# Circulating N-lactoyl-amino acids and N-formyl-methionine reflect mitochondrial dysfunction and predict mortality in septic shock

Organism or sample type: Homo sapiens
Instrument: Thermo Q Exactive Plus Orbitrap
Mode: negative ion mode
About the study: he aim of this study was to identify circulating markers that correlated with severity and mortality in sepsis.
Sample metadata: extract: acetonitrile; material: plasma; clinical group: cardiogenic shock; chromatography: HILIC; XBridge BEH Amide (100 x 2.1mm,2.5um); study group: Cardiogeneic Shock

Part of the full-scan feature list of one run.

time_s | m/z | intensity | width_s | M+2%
293 | 227.961 | 2.2e5 | 6 | -
293 | 156.053 | 2.1e5 | 13 | -
293 | 353.007 | 1.9e5 | 6 | -
293 | 397.116 | 1.9e5 | 14 | -
293 | 345.097 | 1.6e5 | 5 | -
293 | 192.029 | 1.6e5 | 11 | -
293 | 278.981 | 1.3e5 | 12 | -
293 | 124.014 | 1.2e5 | 6 | -
293 | 251.018 | 1.2e5 | 5 | -
293 | 136.892 | 1.2e5 | 13 | -
293 | 333.056 | 1.1e5 | 7 | -
293 | 183.963 | 1.1e5 | 7 | -
293 | 92.026 | 9.7e4 | 36 | -
293 | 189.040 | 9.1e4 | 9 | -
293 | 134.865 | 9.0e4 | 13 | -
293 | 106.041 | 8.5e4 | 42 | -
293 | 191.108 | 7.5e4 | 8 | -
293 | 135.895 | 6.2e4 | 7 | -
293 | 316.045 | 5.8e4 | 12 | -
293 | 201.026 | 4.2e4 | 19 | -
293 | 396.119 | 4.1e4 | 14 | -
293 | 99.926 | 3.2e4 | 24 | -
295 | 281.067 | 9.0e5 | 7 | -
295 | 206.010 | 7.9e5 | 9 | -
295 | 275.032 | 5.3e5 | 5 | -
295 | 418.001 | 4.3e5 | 6 | -
295 | 124.002 | 4.2e5 | 14 | -
295 | 900.862 | 2.5e5 | 7 | -
295 | 286.978 | 2.2e5 | 6 | -
295 | 143.108 | 2.1e5 | 57 | -
295 | 210.038 | 2.1e5 | 7 | -
295 | 564.997 | 2.0e5 | 4 | -
295 | 129.032 | 1.8e5 | 6 | -
295 | 164.000 | 1.7e5 | 7 | -
295 | 288.014 | 1.6e5 | 11 | -
295 | 285.095 | 1.6e5 | 6 | -
295 | 174.077 | 1.4e5 | 6 | -
295 | 208.985 | 1.3e5 | 7 | -
295 | 150.017 | 1.3e5 | 6 | -
295 | 349.125 | 1.3e5 | 12 | -
295 | 194.906 | 1.1e5 | 15 | -
295 | 504.188 | 1.1e5 | 5 | -
295 | 297.973 | 1.1e5 | 5 | -
295 | 124.053 | 9.0e4 | 6 | -
295 | 90.010 | 8.4e4 | 38 | -
295 | 328.963 | 6.8e4 | 5 | -
295 | 147.947 | 6.1e4 | 38 | -
295 | 127.007 | 5.7e4 | 6 | -
295 | 84.029 | 5.6e4 | 44 | -
295 | 185.994 | 5.4e4 | 5 | -
295 | 141.023 | 5.1e4 | 19 | -
295 | 310.009 | 4.8e4 | 5 | -
295 | 221.984 | 4.7e4 | 6 | -
295 | 208.006 | 3.9e4 | 6 | -
295 | 156.998 | 3.7e4 | 37 | -
295 | 134.036 | 3.2e4 | 41 | -
295 | 160.911 | 3.1e4 | 33 | -
295 | 207.990 | 2.5e4 | 6 | -
296 | 338.109 | 3.2e5 | 7 | -
296 | 334.081 | 2.7e5 | 7 | -
296 | 455.120 | 2.3e5 | 6 | -
296 | 141.067 | 2.1e5 | 6 | -
296 | 175.018 | 1.3e5 | 6 | -
296 | 253.072 | 7.5e4 | 6 | -
296 | 370.016 | 5.8e4 | 8 | -
296 | 143.916 | 4.9e4 | 31 | -
296 | 126.031 | 4.4e4 | 45 | -
297 | 399.130 | 7.8e5 | 5 | -
297 | 264.093 | 6.0e5 | 5 | -
297 | 292.140 | 4.7e5 | 12 | -
297 | 365.120 | 4.5e5 | 13 | -
297 | 255.087 | 1.4e5 | 8 | -
297 | 158.046 | 1.3e5 | 9 | -
297 | 298.160 | 1.2e5 | 14 | -
297 | 272.062 | 4.1e4 | 18 | -
297 | 130.931 | 3.5e4 | 5 | -
298 | 169.062 | 4.6e5 | 8 | -
298 | 293.069 | 4.1e5 | 5 | -
298 | 295.062 | 2.9e5 | 5 | -
298 | 97.041 | 2.4e5 | 83 | -
298 | 251.072 | 2.0e5 | 8 | -
298 | 361.034 | 1.6e5 | 5 | -
298 | 181.009 | 1.3e5 | 13 | -
298 | 158.119 | 1.2e5 | 5 | -
298 | 551.175 | 1.1e5 | 5 | -
298 | 100.004 | 8.6e4 | 50 | -
298 | 267.060 | 7.1e4 | 5 | -
298 | 104.007 | 4.8e4 | 23 | -
299 | 102.056 | 6.2e5 | 6 | -
299 | 245.043 | 5.8e5 | 12 | -
299 | 116.972 | 2.9e5 | 5 | -
299 | 247.040 | 2.0e5 | 12 | -
299 | 98.949 | 6.0e4 | 19 | -
299 | 132.020 | 5.6e4 | 46 | -
299 | 263.018 | 4.3e4 | 14 | -
301 | 360.097 | 8.7e5 | 8 | -
301 | 128.072 | 5.1e5 | 6 | -
301 | 84.951 | 2.9e5 | 25 | -
301 | 230.115 | 1.7e5 | 7 | -
301 | 193.017 | 1.4e5 | 6 | -
301 | 154.087 | 7.3e4 | 5 | -
302 | 79.957 | 9.1e5 | 9 | -
302 | 223.020 | 8.2e5 | 10 | -
302 | 160.061 | 6.0e5 | 6 | -
302 | 163.025 | 5.8e5 | 26 | -
302 | 326.145 | 4.5e5 | 7 | -
302 | 291.103 | 4.2e5 | 8 | -
302 | 125.007 | 4.0e5 | 6 | -
302 | 248.072 | 4.0e5 | 12 | -
302 | 142.051 | 3.7e5 | 6 | -
302 | 308.135 | 3.3e5 | 6 | -
302 | 192.034 | 1.9e5 | 20 | -
302 | 263.012 | 1.8e5 | 7 | -
302 | 340.125 | 1.8e5 | 7 | -
302 | 328.984 | 1.1e5 | 8 | -
303 | 187.072 | 8.0e5 | 5 | -
303 | 179.046 | 7.5e5 | 14 | -
303 | 310.091 | 6.8e5 | 7 | -
303 | 382.135 | 4.9e5 | 7 | -
303 | 310.114 | 4.8e5 | 5 | -
303 | 222.047 | 4.5e5 | 21 | -
303 | 203.104 | 4.1e5 | 5 | -
303 | 287.052 | 4.0e5 | 6 | -
303 | 353.157 | 4.0e5 | 6 | -
303 | 375.141 | 4.0e5 | 8 | -
303 | 368.124 | 3.4e5 | 8 | -
303 | 305.023 | 3.4e5 | 10 | -
303 | 366.151 | 3.0e5 | 7 | -
303 | 518.203 | 2.8e5 | 9 | -
303 | 173.093 | 2.6e5 | 9 | -
303 | 362.147 | 2.5e5 | 6 | -
303 | 287.098 | 2.1e5 | 7 | -
303 | 130.051 | 2.1e5 | 21 | -
303 | 246.981 | 2.0e5 | 8 | -
303 | 244.067 | 1.6e5 | 7 | -
303 | 314.092 | 1.4e5 | 8 | -
303 | 108.029 | 1.3e5 | 13 | -
304 | 175.072 | 8.5e5 | 6 | -
304 | 357.161 | 4.3e5 | 6 | -
304 | 224.078 | 3.6e5 | 6 | -
304 | 132.067 | 3.2e5 | 7 | -
304 | 101.020 | 3.0e5 | 5 | -
304 | 111.020 | 3.0e5 | 12 | -
304 | 775.846 | 2.7e5 | 7 | -
304 | 307.084 | 1.9e5 | 15 | -
304 | 209.067 | 1.9e5 | 16 | -
304 | 370.181 | 1.5e5 | 8 | -
304 | 268.067 | 1.3e5 | 13 | -
304 | 313.115 | 1.1e5 | 10 | -
304 | 328.107 | 9.7e4 | 9 | -
304 | 87.020 | 8.5e4 | 14 | -
305 | 91.031 | 8.9e5 | 8 | -
305 | 275.108 | 6.5e5 | 14 | -
305 | 394.135 | 6.1e5 | 9 | -
305 | 367.155 | 3.1e5 | 6 | -
305 | 227.078 | 3.0e5 | 12 | -
305 | 101.028 | 2.4e5 | 12 | -
305 | 278.118 | 2.2e5 | 14 | -
305 | 406.081 | 2.1e5 | 7 | -
305 | 255.072 | 2.0e5 | 12 | -
305 | 263.075 | 2.0e5 | 6 | -
305 | 271.103 | 2.0e5 | 5 | -
305 | 447.166 | 1.6e5 | 5 | -
305 | 193.035 | 1.5e5 | 6 | -
305 | 267.072 | 1.4e5 | 13 | -
306 | 89.021 | 6.4e5 | 12 | -
306 | 364.162 | 5.9e5 | 10 | -
306 | 305.118 | 5.7e5 | 5 | -
306 | 127.001 | 4.9e5 | 16 | -
306 | 423.175 | 4.7e5 | 5 | -
306 | 215.022 | 4.4e5 | 21 | -
306 | 89.052 | 4.3e5 | 14 | -
306 | 321.080 | 3.9e5 | 16 | -
306 | 264.072 | 3.8e5 | 14 | -
306 | 215.025 | 3.7e5 | 21 | -
306 | 73.018 | 3.2e5 | 12 | -
306 | 401.698 | 2.8e5 | 7 | -
306 | 156.027 | 2.7e5 | 16 | -
306 | 199.061 | 2.6e5 | 9 | -
306 | 179.028 | 2.3e5 | 13 | -
306 | 283.103 | 2.0e5 | 14 | -
306 | 215.137 | 1.8e5 | 20 | -
306 | 128.005 | 1.4e5 | 13 | -
306 | 146.025 | 1.2e5 | 58 | -
306 | 113.010 | 1.2e5 | 8 | -
308 | 112.017 | 9.1e5 | 8 | -
308 | 196.073 | 8.1e5 | 5 | -
308 | 319.115 | 7.4e5 | 5 | -
308 | 217.036 | 6.5e5 | 21 | -
308 | 272.098 | 6.5e5 | 14 | -
308 | 401.076 | 5.5e5 | 14 | -
308 | 145.062 | 4.8e5 | 8 | -
308 | 485.167 | 4.2e5 | 6 | -
308 | 139.051 | 3.9e5 | 5 | -
308 | 325.125 | 3.8e5 | 5 | -
308 | 312.094 | 3.7e5 | 6 | -
308 | 133.051 | 3.4e5 | 9 | -
308 | 311.666 | 3.1e5 | 5 | -
308 | 147.030 | 2.8e5 | 23 | -
308 | 89.020 | 2.6e5 | 14 | -
